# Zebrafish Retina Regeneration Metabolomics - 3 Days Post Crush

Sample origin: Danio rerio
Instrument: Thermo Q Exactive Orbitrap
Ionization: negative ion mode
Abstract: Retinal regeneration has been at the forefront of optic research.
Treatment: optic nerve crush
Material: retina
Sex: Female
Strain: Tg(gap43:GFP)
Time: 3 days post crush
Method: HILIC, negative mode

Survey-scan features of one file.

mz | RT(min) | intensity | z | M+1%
131.045 | 6.99 | 2.1e6 | 1 | 4
172.957 | 6.99 | 1.5e6 | - | -
232.925 | 6.99 | 8.6e5 | - | -
310.903 | 6.99 | 4.0e5 | - | -
428.060 | 6.99 | 3.4e5 | - | -
232.979 | 6.99 | 2.5e5 | - | -
113.035 | 6.99 | 1.7e5 | - | -
305.012 | 6.99 | 1.5e5 | - | -
292.946 | 6.99 | 1.4e5 | - | -
154.947 | 6.99 | 1.2e5 | - | -
217.003 | 7.01 | 1.3e6 | - | -
114.933 | 7.01 | 1.1e6 | - | -
292.892 | 7.01 | 1.8e5 | - | -
174.954 | 7.01 | 1.1e5 | - | -
693.121 | 7.01 | 1.1e5 | - | -
582.146 | 7.02 | 7.8e5 | - | -
372.964 | 7.02 | 5.8e5 | - | -
164.038 | 7.02 | 1.4e5 | - | -
203.051 | 7.02 | 1.1e5 | - | -
325.116 | 7.04 | 2.5e5 | - | -
435.022 | 7.04 | 2.1e5 | - | -
282.029 | 7.04 | 2.0e5 | - | -
146.042 | 7.06 | 1.5e6 | - | -
280.021 | 7.06 | 5.4e5 | - | -
320.012 | 7.06 | 5.1e5 | - | -
515.092 | 7.06 | 3.7e5 | - | -
493.110 | 7.06 | 3.6e5 | - | -
239.035 | 7.06 | 3.6e5 | - | -
105.018 | 7.06 | 3.4e5 | - | -
299.995 | 7.06 | 3.1e5 | - | -
216.099 | 7.06 | 3.0e5 | - | -
225.999 | 7.06 | 2.9e5 | - | -
349.019 | 7.06 | 2.5e5 | - | -
103.003 | 7.06 | 2.5e5 | - | -
445.982 | 7.06 | 2.1e5 | - | -
262.985 | 7.06 | 2.0e5 | - | -
96.969 | 7.06 | 2.0e5 | - | -
244.014 | 7.06 | 1.9e5 | - | -
281.985 | 7.06 | 1.5e5 | - | -
414.045 | 7.06 | 1.3e5 | - | -
258.039 | 7.08 | 2.3e6 | 1 | 7
146.041 | 7.08 | 2.1e6 | - | -
240.052 | 7.08 | 1.1e6 | - | -
168.027 | 7.08 | 6.5e5 | - | -
146.040 | 7.08 | 6.5e5 | - | -
146.049 | 7.08 | 6.5e5 | - | -
337.064 | 7.08 | 5.9e5 | - | -
228.049 | 7.08 | 5.8e5 | - | -
293.100 | 7.08 | 5.6e5 | - | -
146.050 | 7.08 | 4.1e5 | - | -
340.042 | 7.08 | 3.8e5 | - | -
227.961 | 7.08 | 3.5e5 | - | -
350.017 | 7.08 | 3.4e5 | - | -
326.962 | 7.08 | 2.9e5 | - | -
146.028 | 7.08 | 2.8e5 | - | -
268.087 | 7.08 | 2.8e5 | - | -
146.039 | 7.08 | 2.7e5 | - | -
401.978 | 7.08 | 2.6e5 | - | -
110.024 | 7.08 | 2.5e5 | - | -
350.110 | 7.08 | 2.2e5 | - | -
91.029 | 7.08 | 2.1e5 | - | -
401.007 | 7.08 | 2.1e5 | - | -
331.047 | 7.08 | 2.1e5 | - | -
474.067 | 7.08 | 1.9e5 | - | -
310.103 | 7.08 | 1.9e5 | - | -
518.070 | 7.08 | 1.5e5 | - | -
181.976 | 7.08 | 1.4e5 | - | -
488.163 | 7.08 | 1.4e5 | - | -
338.074 | 7.08 | 1.3e5 | - | -
187.024 | 7.08 | 1.3e5 | - | -
216.961 | 7.08 | 1.3e5 | - | -
306.077 | 7.08 | 1.2e5 | - | -
351.015 | 7.08 | 1.2e5 | - | -
516.076 | 7.08 | 1.1e5 | - | -
170.045 | 7.08 | 1.1e5 | - | -
116.920 | 7.08 | 1.1e5 | - | -
201.981 | 7.09 | 1.8e6 | - | -
248.984 | 7.09 | 1.4e6 | - | -
146.048 | 7.09 | 1.4e6 | - | -
288.121 | 7.09 | 1.1e6 | 1 | 11
215.960 | 7.09 | 1.1e6 | - | -
115.920 | 7.09 | 7.3e5 | - | -
351.058 | 7.09 | 6.9e5 | - | -
246.972 | 7.09 | 6.5e5 | 1 | 20
212.962 | 7.09 | 4.0e5 | - | -
396.115 | 7.09 | 3.4e5 | - | -
243.977 | 7.09 | 3.2e5 | - | -
146.063 | 7.09 | 2.9e5 | - | -
146.026 | 7.09 | 2.7e5 | - | -
428.110 | 7.09 | 2.6e5 | - | -
184.970 | 7.09 | 2.6e5 | - | -
99.925 | 7.09 | 2.2e5 | - | -
368.089 | 7.09 | 2.2e5 | - | -
365.042 | 7.09 | 2.1e5 | - | -
261.987 | 7.09 | 2.1e5 | - | -
202.981 | 7.09 | 2.0e5 | - | -
132.923 | 7.09 | 1.5e5 | - | -
199.987 | 7.09 | 1.3e5 | - | -
235.046 | 7.09 | 1.2e5 | - | -
494.094 | 7.09 | 1.1e5 | - | -
403.150 | 7.11 | 2.0e6 | 1 | 15
242.080 | 7.11 | 1.7e6 | - | -
146.048 | 7.11 | 1.6e6 | - | -
165.040 | 7.11 | 7.8e5 | - | -
129.055 | 7.11 | 4.6e5 | - | -
302.102 | 7.11 | 3.9e5 | - | -
121.040 | 7.11 | 2.1e5 | - | -
348.910 | 7.11 | 1.5e5 | - | -
245.115 | 7.13 | 2.1e6 | 1 | 11
103.039 | 7.13 | 3.2e5 | - | -
820.288 | 7.13 | 2.3e5 | - | -
907.320 | 7.13 | 2.1e5 | - | -
298.070 | 7.15 | 2.3e6 | 1 | 10
615.156 | 7.15 | 1.1e6 | 1 | 28
136.107 | 7.15 | 1.0e6 | - | -
227.031 | 7.15 | 3.5e5 | - | -
96.969 | 7.15 | 3.3e5 | - | -
850.227 | 7.15 | 3.1e5 | 1 | 31
138.979 | 7.15 | 1.8e5 | - | -
315.006 | 7.15 | 1.6e5 | - | -
146.051 | 7.15 | 1.5e5 | - | -
146.021 | 7.15 | 1.3e5 | - | -
72.359 | 7.15 | 1.3e5 | - | -
266.052 | 7.15 | 1.1e5 | - | -
376.066 | 7.15 | 1.1e5 | - | -
675.177 | 7.16 | 1.5e6 | 1 | 25
672.199 | 7.16 | 4.6e5 | 1 | 25
72.992 | 7.16 | 2.0e5 | - | -
98.024 | 7.16 | 2.0e5 | - | -
127.039 | 7.16 | 1.4e5 | - | -
185.045 | 7.16 | 1.1e5 | - | -
191.067 | 7.18 | 2.1e6 | 1 | 8
851.211 | 7.18 | 2.6e5 | - | -
72.247 | 7.20 | 6.6e5 | - | -
179.056 | 7.20 | 4.9e5 | - | -
87.008 | 7.20 | 4.1e5 | - | -
695.238 | 7.20 | 3.7e5 | 1 | 38
653.225 | 7.20 | 1.9e5 | - | -
401.131 | 7.20 | 1.4e5 | - | -
341.110 | 7.22 | 2.1e6 | 1 | 13
161.045 | 7.22 | 1.7e6 | 1 | 7
172.957 | 7.22 | 1.0e6 | - | -
539.140 | 7.22 | 9.6e5 | 1 | 17
101.023 | 7.22 | 6.5e5 | - | -
383.120 | 7.22 | 6.1e5 | 1 | 14
174.077 | 7.22 | 6.0e5 | - | -
160.061 | 7.22 | 5.8e5 | - | -
221.067 | 7.22 | 5.6e5 | 1 | 12
549.169 | 7.22 | 5.5e5 | 1 | 25
84.008 | 7.22 | 5.5e5 | - | -
621.099 | 7.22 | 5.2e5 | 1 | 32
695.191 | 7.22 | 5.0e5 | 1 | 24
566.159 | 7.22 | 4.9e5 | 1 | 23
443.142 | 7.22 | 4.9e5 | - | -
812.270 | 7.22 | 4.8e5 | 1 | 32
171.029 | 7.22 | 4.5e5 | - | -
707.227 | 7.22 | 4.1e5 | 1 | 33
161.056 | 7.22 | 4.0e5 | - | -
425.131 | 7.22 | 3.9e5 | 1 | 27
645.188 | 7.22 | 3.6e5 | 1 | 32
143.034 | 7.22 | 3.3e5 | - | -
99.008 | 7.22 | 3.2e5 | - | -
733.183 | 7.22 | 2.5e5 | - | -
593.195 | 7.22 | 2.1e5 | - | -
232.979 | 7.22 | 2.1e5 | - | -
588.179 | 7.22 | 2.0e5 | - | -
485.152 | 7.22 | 2.0e5 | - | -
281.088 | 7.22 | 1.8e5 | - | -
171.066 | 7.22 | 1.5e5 | - | -
635.217 | 7.22 | 1.4e5 | - | -
677.182 | 7.22 | 1.2e5 | - | -
697.207 | 7.22 | 1.2e5 | - | -
130.956 | 7.22 | 1.2e5 | - | -
163.024 | 7.23 | 3.0e5 | - | -
374.121 | 7.23 | 1.3e5 | - | -
246.062 | 7.25 | 2.2e6 | - | -
601.140 | 7.25 | 2.0e6 | 1 | 20
232.925 | 7.25 | 4.1e5 | - | -
558.066 | 7.25 | 2.4e5 | - | -
202.083 | 7.25 | 1.5e5 | - | -
386.034 | 7.25 | 1.3e5 | - | -
310.903 | 7.25 | 1.3e5 | - | -
244.023 | 7.27 | 1.9e6 | 1 | 6
343.021 | 7.27 | 1.5e6 | - | -
480.113 | 7.27 | 1.4e6 | 1 | 18
248.984 | 7.27 | 1.1e6 | - | -
401.026 | 7.27 | 6.2e5 | - | -
283.000 | 7.27 | 3.4e5 | - | -
267.073 | 7.27 | 3.3e5 | - | -
324.094 | 7.27 | 3.2e5 | - | -
538.119 | 7.27 | 2.7e5 | - | -
699.118 | 7.27 | 2.7e5 | - | -
91.029 | 7.27 | 2.4e5 | - | -
375.071 | 7.27 | 2.1e5 | - | -
266.005 | 7.27 | 2.1e5 | - | -
306.990 | 7.27 | 1.9e5 | - | -
408.025 | 7.27 | 1.7e5 | - | -
422.955 | 7.27 | 1.6e5 | - | -
365.050 | 7.27 | 1.4e5 | - | -
348.909 | 7.27 | 1.3e5 | - | -
112.936 | 7.29 | 9.1e5 | - | -
421.007 | 7.29 | 8.2e5 | - | -
328.951 | 7.29 | 7.4e5 | - | -
252.925 | 7.29 | 6.3e5 | - | -
444.034 | 7.29 | 5.0e5 | - | -
234.914 | 7.29 | 3.7e5 | - | -
121.040 | 7.29 | 2.0e5 | - | -
446.966 | 7.29 | 1.6e5 | - | -
176.951 | 7.29 | 1.4e5 | - | -
290.966 | 7.29 | 1.1e5 | - | -
388.918 | 7.29 | 1.1e5 | - | -
406.076 | 7.30 | 2.0e6 | 1 | 13
326.989 | 7.30 | 1.9e6 | 1 | 5
216.928 | 7.30 | 1.6e6 | - | -
314.906 | 7.30 | 1.2e6 | - | -
208.962 | 7.30 | 1.0e6 | - | -
445.018 | 7.30 | 8.1e5 | 1 | 12
175.946 | 7.30 | 4.2e5 | - | -
301.034 | 7.30 | 3.3e5 | - | -
336.888 | 7.30 | 2.8e5 | - | -
434.865 | 7.30 | 2.0e5 | - | -
532.842 | 7.30 | 1.9e5 | - | -
306.940 | 7.30 | 1.9e5 | - | -
386.957 | 7.30 | 1.7e5 | - | -
366.975 | 7.30 | 1.4e5 | - | -
190.951 | 7.30 | 1.4e5 | - | -
396.047 | 7.30 | 1.3e5 | - | -
310.940 | 7.30 | 1.3e5 | - | -
288.997 | 7.32 | 1.3e6 | - | -
366.961 | 7.32 | 7.4e5 | - | -
412.883 | 7.32 | 6.4e5 | - | -
328.938 | 7.32 | 4.2e5 | - | -
363.034 | 7.32 | 3.9e5 | - | -
255.913 | 7.32 | 2.7e5 | - | -
194.950 | 7.32 | 1.9e5 | - | -
424.967 | 7.32 | 1.5e5 | - | -
330.954 | 7.32 | 1.4e5 | - | -
159.004 | 7.32 | 1.4e5 | - | -
408.917 | 7.32 | 1.3e5 | - | -
390.907 | 7.32 | 1.1e5 | - | -
194.900 | 7.34 | 1.4e6 | - | -
354.839 | 7.34 | 6.0e5 | - | -
135.029 | 7.34 | 5.6e5 | - | -
352.850 | 7.34 | 3.3e5 | 1 | 23
272.884 | 7.34 | 2.4e5 | - | -
296.821 | 7.34 | 2.3e5 | - | -
245.007 | 7.34 | 1.9e5 | - | -
144.904 | 7.34 | 1.9e5 | - | -
506.002 | 7.34 | 1.6e5 | - | -
176.889 | 7.34 | 1.4e5 | - | -
252.019 | 7.34 | 1.1e5 | - | -
230.991 | 7.34 | 1.1e5 | - | -
348.896 | 7.34 | 1.1e5 | - | -
303.084 | 7.36 | 1.9e6 | 1 | 12
401.061 | 7.36 | 1.6e6 | - | -
285.073 | 7.36 | 2.3e5 | - | -
628.058 | 7.36 | 1.8e5 | - | -
247.094 | 7.36 | 1.5e5 | - | -
217.083 | 7.36 | 1.3e5 | - | -
78.958 | 7.37 | 1.6e6 | - | -
302.534 | 7.37 | 6.8e5 | - | -
402.996 | 7.37 | 4.8e5 | - | -
504.054 | 7.37 | 2.4e5 | - | -
704.053 | 7.37 | 2.1e5 | - | -
121.040 | 7.37 | 1.9e5 | - | -
365.042 | 7.37 | 1.9e5 | - | -
726.035 | 7.37 | 1.4e5 | - | -
67.342 | 7.39 | 2.1e5 | - | -
204.999 | 7.39 | 1.4e5 | - | -
355.839 | 7.39 | 1.1e5 | - | -
398.027 | 7.39 | 1.1e5 | - | -
460.029 | 7.41 | 7.9e5 | 1 | 14
307.008 | 7.41 | 3.2e5 | - | -
98.973 | 7.41 | 3.1e5 | - | -
512.824 | 7.41 | 3.1e5 | - | -
179.884 | 7.41 | 2.4e5 | - | -
431.037 | 7.41 | 2.1e5 | - | -
432.857 | 7.41 | 1.7e5 | - | -
558.006 | 7.41 | 1.4e5 | - | -
183.934 | 7.41 | 1.2e5 | - | -
334.880 | 7.43 | 2.0e6 | 1 | 6
136.107 | 7.43 | 9.6e5 | - | -
390.901 | 7.43 | 4.5e5 | - | -
662.104 | 7.43 | 3.5e5 | 1 | 28
414.847 | 7.43 | 3.3e5 | - | -
198.918 | 7.43 | 2.4e5 | - | -
447.819 | 7.43 | 1.6e5 | - | -
294.872 | 7.43 | 1.3e5 | - | -
278.950 | 7.43 | 1.1e5 | - | -
540.055 | 7.43 | 1.1e5 | - | -
78.958 | 7.44 | 1.6e6 | - | -
536.140 | 7.44 | 1.3e6 | - | -
394.847 | 7.44 | 3.9e5 | - | -
352.891 | 7.44 | 3.9e5 | - | -
194.941 | 7.44 | 3.1e5 | - | -
294.928 | 7.44 | 2.1e5 | - | -
196.890 | 7.44 | 1.7e5 | - | -
760.081 | 7.44 | 1.7e5 | - | -
510.860 | 7.44 | 1.3e5 | - | -
266.968 | 7.44 | 1.1e5 | - | -
181.986 | 7.44 | 1.1e5 | - | -
209.030 | 7.46 | 9.1e5 | - | -
178.972 | 7.46 | 8.8e5 | - | -
535.038 | 7.46 | 5.6e5 | - | -
272.924 | 7.46 | 2.8e5 | - | -
158.925 | 7.46 | 2.4e5 | - | -
178.940 | 7.46 | 1.6e5 | - | -
204.124 | 7.46 | 1.3e5 | - | -
256.918 | 7.46 | 1.2e5 | - | -
418.040 | 7.46 | 1.1e5 | - | -
314.881 | 7.48 | 1.1e6 | - | -
236.903 | 7.48 | 9.4e5 | - | -
320.063 | 7.48 | 7.5e5 | 1 | 13
363.055 | 7.48 | 6.1e5 | - | -
168.990 | 7.48 | 2.4e5 | - | -
218.140 | 7.48 | 2.3e5 | - | -
212.910 | 7.48 | 2.2e5 | - | -
159.965 | 7.48 | 1.7e5 | - | -
332.891 | 7.48 | 1.5e5 | - | -
315.880 | 7.48 | 1.2e5 | - | -
213.908 | 7.50 | 2.6e5 | - | -
256.911 | 7.50 | 2.0e5 | - | -
296.870 | 7.50 | 1.5e5 | - | -
132.029 | 7.51 | 2.4e5 | - | -
254.959 | 7.51 | 1.8e5 | - | -
253.087 | 7.51 | 1.5e5 | - | -
446.821 | 7.51 | 1.2e5 | - | -
203.067 | 7.51 | 1.2e5 | - | -
196.976 | 7.53 | 5.1e5 | - | -
292.915 | 7.53 | 2.6e5 | - | -
326.980 | 7.53 | 2.1e5 | - | -
121.040 | 7.53 | 2.0e5 | - | -
196.941 | 7.53 | 1.9e5 | - | -
116.982 | 7.53 | 1.8e5 | - | -
195.927 | 7.55 | 1.8e6 | - | -
101.060 | 7.55 | 1.3e6 | - | -
216.909 | 7.55 | 1.3e6 | - | -
136.107 | 7.55 | 9.7e5 | - | -
259.840 | 7.55 | 7.8e5 | - | -
216.919 | 7.55 | 6.2e5 | - | -
197.885 | 7.55 | 4.4e5 | - | -
314.897 | 7.55 | 3.2e5 | - | -
460.019 | 7.55 | 3.2e5 | - | -
198.881 | 7.55 | 2.1e5 | - | -
334.871 | 7.55 | 1.3e5 | - | -
288.988 | 7.57 | 1.9e6 | 1 | 8
176.916 | 7.57 | 1.1e6 | - | -
98.963 | 7.57 | 6.8e5 | - | -
97.958 | 7.57 | 5.9e5 | - | -
294.863 | 7.57 | 4.5e5 | - | -
79.956 | 7.57 | 2.2e5 | - | -
178.963 | 7.57 | 1.8e5 | - | -
276.852 | 7.57 | 1.6e5 | - | -
198.927 | 7.57 | 1.5e5 | - | -
198.883 | 7.57 | 1.2e5 | - | -
96.961 | 7.57 | 1.1e5 | - | -
97.963 | 7.57 | 1.1e5 | - | -
254.904 | 7.58 | 1.2e6 | - | -
272.915 | 7.58 | 6.1e5 | - | -
168.981 | 7.58 | 3.5e5 | - | -
301.024 | 7.58 | 3.3e5 | - | -
304.983 | 7.58 | 2.8e5 | - | -
306.998 | 7.58 | 2.2e5 | - | -
236.893 | 7.58 | 2.1e5 | - | -
270.926 | 7.58 | 1.9e5 | - | -
252.915 | 7.58 | 1.9e5 | - | -
175.936 | 7.58 | 1.8e5 | - | -
259.014 | 7.58 | 1.7e5 | - | -
332.882 | 7.58 | 1.1e5 | - | -
406.067 | 7.60 | 1.6e6 | 1 | 12
387.001 | 7.60 | 1.1e6 | 1 | 10
217.083 | 7.60 | 3.2e5 | - | -
268.974 | 7.60 | 3.1e5 | - | -
418.031 | 7.60 | 2.2e5 | - | -
252.943 | 7.60 | 1.3e5 | - | -
247.094 | 7.62 | 1.3e5 | - | -
292.924 | 7.64 | 2.2e6 | - | -
445.054 | 7.64 | 1.6e6 | 1 | 13
454.977 | 7.64 | 5.7e5 | - | -
268.984 | 7.64 | 2.7e5 | - | -
549.064 | 7.64 | 2.3e5 | - | -
179.884 | 7.64 | 1.9e5 | - | -
390.901 | 7.64 | 1.3e5 | - | -
358.949 | 7.65 | 1.3e6 | 1 | 9
387.011 | 7.65 | 1.2e6 | 1 | 8
288.997 | 7.65 | 6.9e5 | 1 | 10
519.053 | 7.65 | 6.1e5 | 1 | 15
388.959 | 7.65 | 3.9e5 | - | -
196.951 | 7.65 | 2.7e5 | - | -
307.008 | 7.65 | 2.7e5 | - | -
476.959 | 7.65 | 2.3e5 | - | -
394.847 | 7.65 | 2.2e5 | - | -
496.934 | 7.65 | 1.4e5 | - | -
229.083 | 7.65 | 1.2e5 | - | -
446.978 | 7.65 | 1.2e5 | - | -
414.847 | 7.65 | 1.1e5 | - | -
196.890 | 7.65 | 1.1e5 | - | -
304.068 | 7.67 | 1.2e6 | 1 | 12
334.880 | 7.67 | 8.8e5 | 1 | 6
286.057 | 7.67 | 5.3e5 | - | -
